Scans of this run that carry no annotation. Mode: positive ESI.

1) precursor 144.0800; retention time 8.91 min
127.1116 100
99.1343 23
125.9514 21
85.0344 5
74.1080 4
127.9833 3
112.9966 2
97.0503 2
115.0188 1

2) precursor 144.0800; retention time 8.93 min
127.1432 100
126.1141 12
109.1159 4
115.0532 3
101.0956 3
102.1026 2
86.1061 2
58.0170 2
117.9168 2
111.0980 2

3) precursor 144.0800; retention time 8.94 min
127.0916 100
99.0835 40
112.0849 32
126.1128 15
116.1465 12
101.0809 9
84.0964 8
85.0809 5
111.0776 4
118.1370 2
112.9709 1

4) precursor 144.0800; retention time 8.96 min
127.0540 100
99.0446 34
112.1430 24
126.1209 18
117.1517 13
116.1278 10
102.0010 5
101.0573 4
88.1199 2
100.0176 2
74.0915 1
115.0508 1

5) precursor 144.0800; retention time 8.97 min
127.0697 100
112.0971 52
126.1057 17
117.1551 16
116.1568 13
101.1131 5
85.0517 4
109.1115 3
100.0728 3
128.1417 2
102.0987 2
115.0029 2
113.1001 2
72.0892 1
129.1663 1
118.0683 1

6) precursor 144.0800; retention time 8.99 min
127.0572 100
112.1008 36
99.1306 35
126.1409 19
117.0985 9
113.0128 5
101.0936 3
115.0760 2
128.1688 2
73.0678 1

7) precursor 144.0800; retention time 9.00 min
127.0796 100
112.0872 36
99.0977 31
126.1460 15
84.0475 12
102.0598 5
101.0555 4
85.0861 4
109.1399 3
115.0660 2
128.0289 2
103.0459 1
129.0062 1

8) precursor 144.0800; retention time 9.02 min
127.0714 100
112.0909 47
99.0844 29
98.0533 28
84.0957 18
126.0912 15
101.0468 5
85.0590 3
109.1451 3
102.0837 3
88.0943 3
113.1367 2
115.0724 2
71.0972 1
100.1122 1

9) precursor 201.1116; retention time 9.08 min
183.0970 100
129.0744 82
111.0757 29
169.0650 7
147.0300 6
173.0729 5
155.0750 5
186.1374 4
101.0929 4
171.0356 4
153.1015 3
165.2108 3
184.1156 2
156.9947 2
156.2044 2
143.0897 2
159.1533 1
187.1693 1
172.2043 1
137.0999 1

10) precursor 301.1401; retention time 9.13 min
245.1232 100
257.0742 33
283.2163 23
255.1149 16
171.0721 8
265.2245 7
200.9795 7
269.1568 7
284.2432 6
256.1997 6
241.2374 5
273.1478 5
229.0452 4
258.2891 4
227.2031 3
185.0293 3
243.1808 2
213.1623 2
247.1459 2
268.2362 2
223.1801 2
215.2448 2
272.2134 2
285.8855 2
239.2022 2
254.2428 2
266.2370 1
271.1595 1
224.1013 1
173.1553 1
219.0723 1
259.2334 1
233.1719 1
189.1255 1

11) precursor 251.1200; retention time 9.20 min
222.9899 100
218.9966 20
233.1309 18
205.0634 9
206.9922 5
209.0362 5
190.9924 5
206.1821 3
193.2195 2
175.2094 2
237.1054 2
167.0854 2
195.1003 2
223.8376 2
221.1642 1
149.0847 1
234.1627 1
137.1831 1

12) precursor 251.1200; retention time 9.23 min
223.0269 100
219.1110 20
233.1616 15
204.9622 11
207.0067 6
190.9826 4
209.0070 4
175.1302 3
206.0863 3
237.1549 2
215.1388 2
234.1960 1
221.1117 1
181.2326 1
208.1131 1
153.1912 1
194.1882 1

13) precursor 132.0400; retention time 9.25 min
88.9866 100
88.0349 10
105.1272 10
100.0150 8
87.0638 7
114.0435 5
90.0537 4
104.1371 3
101.1053 3
115.0934 1

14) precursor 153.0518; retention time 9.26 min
121.0537 100
135.0944 78
125.1201 49
111.0967 20
107.1306 15
139.1256 9
95.0632 6
136.1483 5
83.0833 5
97.0847 4
123.0348 3
110.1272 3
122.1015 2
126.1583 2
57.0679 1
124.1550 1
69.0409 1

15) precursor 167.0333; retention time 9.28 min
127.0344 100
134.9759 68
139.0403 65
149.0529 36
121.1008 15
120.1616 12
137.0281 8
105.0687 6
107.1366 5
123.0834 5
79.0569 5
95.1301 3
81.0888 3
111.1343 2
148.1223 2
93.1283 2
136.1794 1
137.9573 1
150.0478 1
99.0799 1
124.1278 1

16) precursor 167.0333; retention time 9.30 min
127.0518 100
135.0096 66
139.0783 64
149.0691 33
121.1212 13
137.0755 6
123.1667 5
109.0825 2
138.1601 2
150.1585 2
140.1825 1

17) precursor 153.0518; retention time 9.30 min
121.0533 100
135.0967 83
125.0776 40
107.1307 15
111.1084 12
139.0565 9
136.1038 7
95.1342 3
122.1151 2
71.0995 1
85.0704 1

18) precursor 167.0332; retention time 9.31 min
126.9700 100
134.9384 81
139.0287 77
149.0356 35
121.0771 13
120.1049 12
137.0750 8
105.0710 7
125.1119 7
79.0476 5
107.1351 5
81.1058 5
123.0920 4
97.0791 2
111.1207 2
83.0914 2
136.1221 1
109.1281 1
150.0799 1
148.1075 1
127.8625 1
134.0656 1

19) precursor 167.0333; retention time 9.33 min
127.0278 100
135.0012 82
139.0469 77
149.0711 44
120.1402 16
121.1029 16
105.1256 8
137.0639 7
123.1446 7
79.0892 6
81.0497 6
125.1475 5
107.1134 5
128.0262 3
111.1030 3
153.0606 2
138.1614 2
109.1378 2
95.1294 2
150.1699 2
132.9706 2
147.1540 2
140.0733 1
131.1495 1

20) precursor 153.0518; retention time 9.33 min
121.0717 100
135.1181 93
125.1279 42
139.1508 8
97.0867 7
136.0947 6
95.1290 5
81.0992 5

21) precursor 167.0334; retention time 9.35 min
127.0007 100
139.0670 71
134.9695 71
149.0394 39
121.1372 17
137.0122 9
125.1044 6
105.0766 6
81.0739 4
109.1186 3
148.1072 3
150.1564 2
135.9871 2
95.0994 2
132.9858 2
85.0870 1
128.1266 1
131.1658 1
140.0602 1
112.1492 1
153.1365 1
92.0420 1

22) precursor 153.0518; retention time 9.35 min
121.1138 100
135.0847 71
125.1012 34
111.1163 16
107.1292 15
139.1435 7
109.1118 7
97.1158 7
136.1768 5
123.1135 4
137.0990 2

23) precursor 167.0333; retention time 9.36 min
126.9965 100
139.0588 70
134.9785 62
149.0405 40
120.0853 13
121.0901 13
137.0634 7
105.0359 7
125.0652 6
123.1510 5
150.1191 3
111.1274 2
153.0203 2
136.0546 2
148.1522 2
131.1406 2
85.1175 2
93.1044 1
128.0523 1
124.1642 1
99.0691 1

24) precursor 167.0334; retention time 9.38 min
127.0337 100
139.0619 76
134.9529 60
149.0512 51
121.1358 19
120.1128 19
137.0973 12
105.0744 9
125.0543 8
79.0407 7
123.0978 7
131.1607 4
97.1091 4
138.0969 3
95.1276 2
109.1237 2
136.0493 2
128.0606 1
134.0925 1
148.0858 1
150.0526 1
153.0239 1

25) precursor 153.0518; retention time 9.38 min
121.0298 100
135.0830 81
125.1453 46
111.0880 21
107.1081 16
93.0708 12
139.0058 8
136.1110 7
109.0929 7
95.0957 4
83.0852 4
122.9978 3
110.0854 2
124.1492 2
122.0430 2
131.9873 1

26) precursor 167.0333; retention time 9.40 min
126.9819 100
139.0157 75
134.9960 60
149.0502 57
120.0823 20
121.0834 17
105.1234 11
137.0509 10
125.0475 7
107.1426 6
123.0475 6
81.0095 4
111.0589 4
150.1415 3
131.1165 2
97.0555 2
95.1224 2
136.1642 2
127.9759 1
134.0829 1
99.1178 1

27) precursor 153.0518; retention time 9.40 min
121.0633 100
135.0816 78
125.0944 45
111.1429 20
107.1183 16
93.1226 12
138.9730 10
136.1260 6
83.0954 6
123.1039 3
124.0830 2
122.0827 1
134.1718 1

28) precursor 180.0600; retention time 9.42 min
105.0497 100
162.0195 31
152.0593 10
134.0222 3
135.1749 1
148.1195 1

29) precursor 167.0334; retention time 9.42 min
127.0371 100
139.0340 69
134.9953 64
149.0618 57
120.1372 22
121.0996 22
137.0544 13
105.0932 13
125.0852 9
107.0993 9
123.1610 9
79.1016 7
124.1533 4
95.0880 3
111.1453 3
138.1616 3
136.0966 2
148.0699 2
97.1004 2
152.1358 2
131.1624 2
127.9968 2
140.0665 2
122.0631 1
150.1116 1

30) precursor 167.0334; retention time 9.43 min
126.9901 100
139.0566 81
149.0564 75
134.9727 72
121.1016 28
120.0875 22
105.0834 17
137.0128 16
125.1259 12
107.1014 11
123.0476 10
81.0264 6
111.0971 5
97.1268 4
136.0937 4
148.1895 3
150.1433 3
109.1384 2
128.0938 2
138.0870 2
131.1606 2
132.8448 2
87.0587 2
134.0531 1
71.0266 1
147.0900 1
99.1144 1
152.9505 1

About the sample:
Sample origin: Homo sapiens
MS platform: LTQ Orbitrap Velos (Thermo Scientific)
This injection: material: maternal plasma
Project: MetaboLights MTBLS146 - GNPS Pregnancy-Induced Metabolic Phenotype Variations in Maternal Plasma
